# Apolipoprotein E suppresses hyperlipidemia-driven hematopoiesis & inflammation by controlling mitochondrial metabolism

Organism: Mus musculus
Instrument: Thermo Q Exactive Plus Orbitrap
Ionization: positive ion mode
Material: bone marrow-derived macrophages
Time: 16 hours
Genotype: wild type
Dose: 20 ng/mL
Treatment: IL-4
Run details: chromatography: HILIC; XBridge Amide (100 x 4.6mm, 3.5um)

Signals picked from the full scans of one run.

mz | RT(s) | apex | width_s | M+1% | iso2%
649.510 | 229 | 4.8e5 | 5 | - | -
646.407 | 229 | 4.8e5 | 7 | - | -
654.313 | 229 | 4.7e5 | 5 | - | -
654.414 | 229 | 4.6e5 | 5 | - | -
676.023 | 229 | 4.6e5 | 5 | - | -
636.402 | 229 | 4.4e5 | 7 | - | -
660.972 | 229 | 4.2e5 | 7 | - | -
636.848 | 229 | 4.1e5 | 7 | - | -
641.404 | 229 | 3.9e5 | 7 | - | -
710.112 | 229 | 3.8e5 | 5 | - | -
631.957 | 229 | 3.7e5 | 5 | - | -
703.572 | 229 | 3.6e5 | 5 | - | -
662.717 | 229 | 3.6e5 | 7 | - | -
695.768 | 229 | 3.4e5 | 7 | - | -
714.070 | 229 | 3.2e5 | 5 | - | -
684.829 | 229 | 3.0e5 | 7 | - | -
652.413 | 229 | 3.0e5 | 5 | - | -
640.805 | 229 | 3.0e5 | 8 | - | -
689.333 | 229 | 2.9e5 | 7 | - | -
632.066 | 229 | 2.8e5 | 7 | - | -
693.937 | 229 | 2.8e5 | 5 | - | -
658.315 | 229 | 2.7e5 | 8 | - | -
667.621 | 229 | 2.7e5 | 5 | - | -
640.704 | 229 | 2.1e5 | 8 | - | -
670.047 | 229 | 1.5e5 | 10 | - | -
522.356 | 231 | 1.4e6 | 7 | - | -
530.288 | 231 | 1.3e6 | 7 | 26 | -
335.106 | 231 | 1.3e6 | 8 | 16 | -
400.342 | 231 | 1.1e6 | 7 | - | -
544.340 | 231 | 7.5e5 | 7 | - | -
526.293 | 231 | 6.6e5 | 7 | - | -
426.358 | 231 | 5.9e5 | 7 | - | -
160.043 | 231 | 5.8e5 | 7 | - | -
528.309 | 231 | 5.7e5 | 8 | - | -
352.133 | 231 | 5.7e5 | 7 | - | -
367.132 | 231 | 5.2e5 | 7 | - | -
482.361 | 231 | 5.0e5 | 7 | - | -
508.377 | 231 | 4.4e5 | 7 | - | -
497.236 | 231 | 4.2e5 | 7 | - | -
272.186 | 231 | 4.1e5 | 7 | - | -
288.217 | 231 | 3.6e5 | 10 | - | -
274.201 | 231 | 3.2e5 | 12 | - | -
453.210 | 231 | 3.1e5 | 8 | - | -
114.091 | 231 | 2.8e5 | 30 | - | -
302.305 | 231 | 2.3e5 | 12 | - | -
636.499 | 231 | 2.1e5 | 12 | - | -
636.625 | 231 | 2.0e5 | 10 | - | -
176.071 | 231 | 2.0e5 | 7 | - | -
304.248 | 231 | 1.8e5 | 7 | - | -
300.290 | 231 | 1.4e5 | 8 | - | -
309.127 | 233 | 7.3e5 | 7 | - | -
541.263 | 233 | 2.7e5 | 8 | - | -
409.184 | 233 | 1.6e5 | 12 | - | -
646.854 | 233 | 1.1e5 | 7 | - | -
79.990 | 236 | 1.6e6 | 9 | - | -
165.051 | 236 | 1.6e6 | 9 | - | -
437.236 | 236 | 9.7e4 | 7 | - | -
481.262 | 236 | 9.1e4 | 9 | - | -
222.055 | 240 | 1.0e6 | 20 | 8 | -
206.077 | 240 | 7.9e5 | 25 | 9 | 14
241.049 | 240 | 2.9e5 | 25 | - | -
120.966 | 240 | 2.5e5 | 14 | - | -
136.940 | 240 | 2.3e5 | 14 | - | -
225.072 | 240 | 1.8e5 | 29 | - | -
224.088 | 240 | 1.6e5 | 22 | - | -
240.066 | 240 | 7.1e4 | 10 | - | -
104.992 | 241 | 2.4e5 | 15 | - | -
199.039 | 241 | 1.6e5 | 24 | - | -
222.005 | 241 | 1.5e5 | 15 | - | -
237.979 | 241 | 8.7e4 | 9 | - | -
210.170 | 241 | 7.2e4 | 24 | - | -
183.061 | 243 | 3.4e5 | 29 | - | -
146.019 | 243 | 1.2e5 | 12 | - | -
184.046 | 243 | 8.7e4 | 29 | - | -
166.054 | 243 | 6.9e4 | 29 | - | -
253.175 | 246 | 2.0e5 | 12 | - | -
200.023 | 246 | 1.6e5 | 27 | - | -
365.157 | 246 | 8.1e4 | 25 | - | -
279.156 | 246 | 7.3e4 | 58 | - | -
124.024 | 246 | 6.9e4 | 32 | - | -
233.078 | 248 | 9.1e5 | 27 | 9 | 7
60.045 | 248 | 7.0e5 | 119 | - | -
261.131 | 248 | 6.8e5 | 27 | 11 | -
277.105 | 248 | 3.4e5 | 25 | - | -
251.125 | 248 | 2.3e5 | 97 | - | -
321.131 | 248 | 1.2e5 | 22 | - | -
349.183 | 248 | 7.0e4 | 19 | - | -
192.159 | 250 | 1.5e6 | 24 | 9 | -
432.280 | 250 | 5.5e5 | 27 | 19 | -
287.196 | 250 | 3.6e5 | 37 | 17 | -
288.228 | 250 | 2.6e5 | 35 | - | -
231.120 | 250 | 2.5e5 | 20 | - | -
305.157 | 250 | 2.2e5 | 25 | - | -
150.055 | 250 | 2.2e5 | 18 | - | -
285.228 | 250 | 1.8e5 | 24 | - | -
115.087 | 250 | 1.8e5 | 110 | - | -
301.212 | 250 | 1.6e5 | 30 | - | -
195.113 | 250 | 1.4e5 | 10 | - | -
332.243 | 250 | 1.4e5 | 29 | - | -
564.358 | 250 | 1.3e5 | 29 | - | -
343.259 | 250 | 1.2e5 | 25 | - | -
295.131 | 250 | 1.1e5 | 53 | - | -
182.139 | 250 | 1.0e5 | 24 | - | -
146.060 | 250 | 9.5e4 | 25 | - | -
304.061 | 250 | 9.3e4 | 59 | - | -
288.253 | 250 | 9.0e4 | 29 | - | -
268.980 | 250 | 8.4e4 | 39 | - | -
329.243 | 250 | 8.4e4 | 24 | - | -
239.079 | 250 | 7.3e4 | 10 | - | -
187.094 | 250 | 7.0e4 | 15 | - | -
176.128 | 250 | 7.0e4 | 24 | - | -
268.212 | 250 | 6.9e4 | 20 | - | -
268.131 | 250 | 6.9e4 | 47 | - | -
211.012 | 250 | 6.5e4 | 54 | - | -
536.165 | 250 | 6.4e4 | 35 | - | -
225.029 | 251 | 1.3e6 | 46 | - | -
344.227 | 251 | 1.2e6 | 27 | 14 | -
388.253 | 251 | 8.5e5 | 29 | 16 | -
146.165 | 251 | 8.5e5 | 32 | - | -
302.243 | 251 | 5.5e5 | 53 | 17 | 12
227.175 | 251 | 4.4e5 | 29 | - | -
476.306 | 251 | 3.8e5 | 25 | 25 | -
182.081 | 251 | 3.6e5 | 22 | - | -
267.099 | 251 | 3.0e5 | 51 | - | -
168.025 | 251 | 2.1e5 | 49 | - | -
253.191 | 251 | 2.0e5 | 27 | - | -
268.104 | 251 | 1.9e5 | 68 | - | -
283.094 | 251 | 1.7e5 | 32 | - | -
315.191 | 251 | 1.7e5 | 61 | - | -
293.115 | 251 | 1.5e5 | 46 | - | -
315.227 | 251 | 1.4e5 | 27 | - | -
329.207 | 251 | 1.3e5 | 25 | - | -
100.112 | 251 | 1.3e5 | 107 | - | -
265.141 | 251 | 1.2e5 | 29 | - | -
262.201 | 251 | 1.2e5 | 37 | - | -
303.191 | 251 | 1.1e5 | 27 | - | -
267.157 | 251 | 1.0e5 | 47 | - | -
102.091 | 251 | 9.5e4 | 49 | - | -
300.216 | 251 | 9.4e4 | 46 | - | -
255.195 | 251 | 9.4e4 | 44 | - | -
283.130 | 251 | 9.0e4 | 51 | - | -
284.954 | 251 | 8.4e4 | 47 | - | -
280.212 | 251 | 8.4e4 | 39 | - | -
288.087 | 251 | 7.7e4 | 53 | - | -
129.138 | 251 | 7.2e4 | 35 | - | -
196.154 | 251 | 7.2e4 | 29 | - | -
299.100 | 253 | 9.9e5 | 34 | - | -
209.052 | 253 | 4.4e5 | 47 | - | -
209.138 | 253 | 2.4e5 | 27 | - | -
180.109 | 253 | 2.0e5 | 46 | - | -
226.165 | 253 | 1.7e5 | 27 | - | -
138.091 | 253 | 1.7e5 | 20 | - | -
281.115 | 253 | 1.2e5 | 76 | - | -
60.064 | 253 | 1.0e5 | 49 | - | -
273.168 | 253 | 9.4e4 | 56 | - | -
318.191 | 253 | 8.9e4 | 44 | - | -
144.102 | 253 | 8.4e4 | 51 | - | -
221.170 | 253 | 8.4e4 | 24 | - | -
198.052 | 253 | 8.2e4 | 59 | - | -
359.253 | 253 | 7.8e4 | 54 | - | -
223.154 | 253 | 6.4e4 | 47 | - | -
283.175 | 255 | 3.0e5 | 27 | - | -
97.076 | 255 | 1.7e5 | 109 | - | -
69.045 | 255 | 1.6e5 | 66 | - | -
129.102 | 255 | 1.6e5 | 105 | - | -
324.158 | 255 | 1.6e5 | 46 | - | -
88.076 | 255 | 1.5e5 | 70 | - | -
201.134 | 255 | 1.5e5 | 34 | - | -
434.312 | 255 | 1.1e5 | 58 | - | -
286.201 | 255 | 1.1e5 | 41 | - | -
304.175 | 255 | 1.1e5 | 53 | - | -
257.202 | 255 | 9.8e4 | 34 | - | -
222.149 | 255 | 9.3e4 | 53 | - | -
80.049 | 255 | 9.3e4 | 104 | - | -
66.034 | 255 | 8.5e4 | 117 | - | -
162.112 | 255 | 8.0e4 | 32 | - | -
316.196 | 255 | 7.5e4 | 47 | - | -
295.094 | 255 | 6.8e4 | 54 | - | -
298.114 | 255 | 6.7e4 | 25 | - | -
150.112 | 256 | 2.0e5 | 47 | - | -
195.132 | 256 | 1.4e5 | 25 | - | -
312.155 | 256 | 1.2e5 | 52 | - | -
195.115 | 256 | 1.2e5 | 20 | - | -
190.107 | 256 | 1.0e5 | 41 | - | -
267.120 | 256 | 9.1e4 | 85 | - | -
263.185 | 256 | 6.4e4 | 17 | - | -
146.980 | 258 | 1.4e6 | 41 | 5 | -
124.087 | 258 | 1.2e6 | 47 | 6 | -
74.096 | 258 | 7.3e5 | 54 | - | -
184.003 | 258 | 6.0e5 | 41 | - | -
230.175 | 258 | 4.9e5 | 41 | - | -
229.143 | 258 | 4.1e5 | 41 | - | -
262.165 | 258 | 4.1e5 | 44 | - | -
272.185 | 258 | 3.9e5 | 37 | - | -
159.113 | 258 | 3.5e5 | 110 | - | -
89.060 | 258 | 3.4e5 | 34 | - | -
175.108 | 258 | 3.0e5 | 39 | - | -
258.198 | 258 | 2.9e5 | 35 | - | -
255.159 | 258 | 2.2e5 | 39 | - | -
197.117 | 258 | 1.9e5 | 37 | - | -
100.076 | 258 | 1.9e5 | 80 | - | -
116.107 | 258 | 1.8e5 | 53 | - | -
278.105 | 258 | 1.8e5 | 44 | - | -
190.144 | 258 | 1.7e5 | 49 | - | -
188.957 | 258 | 1.6e5 | 34 | - | -
195.114 | 258 | 1.5e5 | 29 | - | -
194.118 | 258 | 1.5e5 | 51 | - | -
313.212 | 258 | 1.4e5 | 30 | - | -
302.196 | 258 | 1.3e5 | 51 | - | -
245.175 | 258 | 1.3e5 | 41 | - | -
145.097 | 258 | 1.2e5 | 53 | - | -
282.146 | 258 | 1.1e5 | 58 | - | -
165.113 | 258 | 1.1e5 | 102 | - | -
259.190 | 258 | 1.1e5 | 44 | - | -
155.106 | 258 | 8.2e4 | 34 | - | -
276.217 | 258 | 8.0e4 | 39 | - | -
136.097 | 258 | 7.7e4 | 42 | - | -
300.102 | 258 | 7.6e4 | 34 | - | -
87.055 | 258 | 7.2e4 | 30 | - | -
201.976 | 258 | 7.2e4 | 46 | - | -
244.191 | 260 | 1.1e6 | 39 | 13 | -
189.052 | 260 | 9.6e5 | 37 | 6 | 7
247.167 | 260 | 8.8e5 | 99 | 14 | -
136.062 | 260 | 6.9e5 | 44 | - | -
131.118 | 260 | 6.2e5 | 112 | - | -
143.081 | 260 | 6.2e5 | 32 | - | -
130.086 | 260 | 5.7e5 | 39 | - | -
133.086 | 260 | 5.1e5 | 34 | - | -
300.092 | 260 | 4.0e5 | 30 | - | -
206.139 | 260 | 3.7e5 | 32 | - | -
173.128 | 260 | 3.7e5 | 92 | - | -
226.180 | 260 | 3.6e5 | 39 | - | -
240.866 | 260 | 3.5e5 | 54 | - | -
260.186 | 260 | 3.4e5 | 47 | 16 | -
274.201 | 260 | 3.4e5 | 47 | 19 | -
266.105 | 260 | 3.0e5 | 41 | - | -
233.915 | 260 | 2.4e5 | 36 | - | -
243.159 | 260 | 2.2e5 | 41 | - | -
227.164 | 260 | 2.1e5 | 39 | - | -
141.913 | 260 | 2.0e5 | 56 | - | -
235.913 | 260 | 2.0e5 | 37 | - | -
252.159 | 260 | 1.8e5 | 102 | - | -
288.180 | 260 | 1.7e5 | 42 | - | -
293.896 | 260 | 1.7e5 | 51 | - | -
414.269 | 260 | 1.5e5 | 35 | - | -
393.158 | 260 | 1.4e5 | 27 | - | -
394.847 | 260 | 1.4e5 | 49 | - | -
290.196 | 260 | 1.3e5 | 44 | - | -
426.795 | 260 | 1.2e5 | 49 | - | -
117.113 | 260 | 1.1e5 | 49 | - | -
298.185 | 260 | 1.1e5 | 39 | - | -
276.180 | 260 | 1.0e5 | 44 | - | -
395.195 | 260 | 1.0e5 | 37 | - | -
209.103 | 260 | 9.3e4 | 39 | - | -
296.135 | 260 | 9.2e4 | 30 | - | -
230.139 | 260 | 8.9e4 | 41 | - | -
308.116 | 260 | 8.9e4 | 51 | - | -
243.002 | 260 | 8.8e4 | 42 | - | -
226.033 | 260 | 7.9e4 | 46 | - | -
158.117 | 260 | 7.8e4 | 63 | - | -
446.236 | 260 | 7.8e4 | 59 | - | -
239.164 | 260 | 7.7e4 | 48 | - | -
269.078 | 260 | 7.1e4 | 42 | - | -
304.211 | 260 | 6.6e4 | 18 | - | -
298.110 | 260 | 6.5e4 | 12 | - | -
186.058 | 261 | 1.4e6 | 42 | 8 | -
337.142 | 261 | 3.8e5 | 41 | - | -
200.145 | 261 | 3.8e5 | 42 | - | -
325.843 | 261 | 3.0e5 | 51 | - | -
125.071 | 261 | 2.4e5 | 44 | - | -
177.112 | 261 | 1.9e5 | 29 | - | -
410.821 | 261 | 1.8e5 | 49 | - | -
113.107 | 261 | 1.6e5 | 51 | - | -
237.110 | 261 | 1.5e5 | 56 | - | -
316.211 | 261 | 1.4e5 | 49 | - | -
290.160 | 261 | 1.4e5 | 30 | - | -
248.149 | 261 | 1.3e5 | 41 | - | -
164.967 | 261 | 1.2e5 | 59 | - | -
127.086 | 261 | 1.2e5 | 56 | - | -
111.092 | 261 | 1.2e5 | 104 | - | -
271.154 | 261 | 1.2e5 | 42 | - | -
162.009 | 261 | 1.2e5 | 37 | - | -
123.051 | 261 | 1.1e5 | 22 | - | -
139.050 | 261 | 9.7e4 | 46 | - | -
199.149 | 261 | 9.6e4 | 37 | - | -
193.118 | 261 | 9.1e4 | 42 | - | -
375.098 | 261 | 8.8e4 | 47 | - | -
511.772 | 261 | 8.7e4 | 46 | - | -
204.159 | 261 | 8.3e4 | 34 | - | -
331.222 | 261 | 7.9e4 | 53 | - | -
188.092 | 261 | 7.6e4 | 34 | - | -
148.097 | 261 | 6.8e4 | 41 | - | -
189.123 | 261 | 6.8e4 | 41 | - | -
254.160 | 261 | 6.6e4 | 37 | - | -
225.189 | 261 | 6.4e4 | 87 | - | -
404.206 | 263 | 6.3e5 | 110 | 26 | -
393.285 | 263 | 5.7e5 | 44 | 15 | -
232.154 | 263 | 4.1e5 | 39 | - | -
212.164 | 263 | 2.2e5 | 39 | - | -
184.181 | 263 | 2.1e5 | 49 | - | -
211.133 | 263 | 2.1e5 | 41 | - | -
274.165 | 263 | 1.9e5 | 44 | - | -
364.142 | 263 | 1.5e5 | 42 | - | -
174.112 | 263 | 1.4e5 | 32 | - | -
126.055 | 263 | 1.4e5 | 51 | - | -
241.179 | 263 | 1.3e5 | 44 | - | -
185.117 | 263 | 1.3e5 | 39 | - | -
225.148 | 263 | 1.3e5 | 41 | - | -
202.107 | 263 | 1.2e5 | 41 | - | -
422.195 | 263 | 1.2e5 | 53 | - | -
241.143 | 263 | 1.1e5 | 42 | - | -
250.093 | 263 | 1.1e5 | 32 | - | -
224.095 | 263 | 9.3e4 | 47 | - | -
195.137 | 263 | 9.2e4 | 39 | - | -
119.090 | 263 | 8.7e4 | 114 | - | -
381.168 | 263 | 8.4e4 | 51 | - | -
294.173 | 263 | 8.2e4 | 44 | - | -
257.138 | 263 | 7.9e4 | 39 | - | -
495.799 | 263 | 7.8e4 | 46 | - | -
174.149 | 263 | 7.8e4 | 59 | - | -
327.201 | 263 | 7.7e4 | 22 | - | -
103.955 | 263 | 7.6e4 | 37 | - | -
140.070 | 263 | 7.1e4 | 32 | - | -
86.060 | 263 | 7.0e4 | 53 | - | -
209.153 | 263 | 6.8e4 | 34 | - | -
359.124 | 263 | 6.7e4 | 49 | - | -
200.164 | 263 | 6.5e4 | 63 | - | -
224.892 | 265 | 5.4e5 | 54 | - | -
246.170 | 265 | 5.2e5 | 44 | - | -
104.071 | 265 | 3.8e5 | 71 | - | -
253.084 | 265 | 2.1e5 | 51 | - | -
106.086 | 265 | 1.9e5 | 47 | - | -
190.957 | 265 | 1.4e5 | 36 | - | -
276.144 | 265 | 1.0e5 | 46 | - | -
279.093 | 265 | 9.5e4 | 102 | - | -
280.121 | 265 | 8.9e4 | 37 | - | -
296.116 | 265 | 8.6e4 | 31 | - | -
246.134 | 265 | 7.5e4 | 36 | - | -
223.169 | 265 | 7.1e4 | 39 | - | -
231.178 | 265 | 6.9e4 | 32 | - | -
158.154 | 267 | 2.1e5 | 68 | - | -
145.985 | 267 | 1.3e5 | 41 | - | -
172.133 | 267 | 1.0e5 | 42 | - | -
123.052 | 267 | 8.3e4 | 20 | - | -
297.146 | 267 | 8.0e4 | 56 | - | -
142.086 | 267 | 7.6e4 | 54 | - | -
261.073 | 267 | 6.7e4 | 32 | - | -
269.174 | 267 | 6.4e4 | 32 | - | -
309.869 | 268 | 3.3e5 | 51 | - | -
128.071 | 268 | 2.0e5 | 114 | - | -
387.180 | 268 | 1.9e5 | 107 | - | -
239.068 | 268 | 1.8e5 | 32 | - | -
110.071 | 268 | 1.5e5 | 76 | - | -
223.094 | 268 | 1.2e5 | 36 | - | -
218.175 | 268 | 8.4e4 | 51 | - | -
201.148 | 268 | 7.9e4 | 37 | - | -
290.105 | 268 | 6.8e4 | 44 | - | -
179.107 | 268 | 6.6e4 | 36 | - | -
199.108 | 270 | 1.3e5 | 121 | - | -
234.133 | 270 | 7.6e4 | 32 | - | -
255.063 | 270 | 6.7e4 | 25 | - | -
218.139 | 272 | 4.3e5 | 27 | - | -
201.112 | 272 | 4.1e5 | 27 | 12 | -
96.064 | 272 | 1.0e5 | 124 | - | -
226.890 | 272 | 9.6e4 | 51 | - | -
242.864 | 272 | 7.7e4 | 47 | - | -
293.105 | 272 | 6.7e4 | 34 | - | -
127.073 | 273 | 1.4e5 | 20 | - | -
84.057 | 273 | 1.2e5 | 53 | - | -
83.058 | 273 | 1.2e5 | 42 | - | -
341.817 | 273 | 1.0e5 | 53 | - | -
111.066 | 273 | 1.0e5 | 92 | - | -
76.039 | 273 | 8.2e4 | 122 | - | -
109.076 | 273 | 7.7e4 | 107 | - | -
123.941 | 275 | 1.0e6 | 59 | - | -
113.071 | 275 | 7.7e4 | 41 | - | -
96.056 | 275 | 7.6e4 | 97 | - | -
172.097 | 277 | 5.8e5 | 39 | - | -
215.128 | 277 | 4.9e5 | 37 | - | -
208.918 | 277 | 4.0e5 | 54 | - | -
243.134 | 277 | 3.1e5 | 37 | - | -
67.042 | 277 | 3.0e5 | 110 | - | -
189.058 | 277 | 1.9e5 | 34 | - | -
213.148 | 277 | 1.9e5 | 32 | - | -
126.077 | 277 | 1.6e5 | 63 | - | -
125.082 | 277 | 1.2e5 | 76 | - | -
158.081 | 277 | 1.2e5 | 41 | - | -
134.071 | 277 | 1.1e5 | 90 | - | -
183.102 | 277 | 8.4e4 | 29 | - | -
125.939 | 277 | 7.8e4 | 58 | - | -
327.841 | 277 | 6.8e4 | 51 | - | -
134.081 | 277 | 6.7e4 | 53 | - | -
84.064 | 278 | 8.0e5 | 124 | - | -
310.131 | 278 | 2.9e5 | 44 | - | -
155.070 | 278 | 2.2e5 | 39 | - | -
154.086 | 278 | 8.3e4 | 73 | - | -
275.094 | 278 | 8.3e4 | 36 | - | -
144.066 | 278 | 7.9e4 | 59 | - | -
324.147 | 278 | 7.1e4 | 37 | - | -
367.132 | 278 | 7.0e4 | 29 | - | -
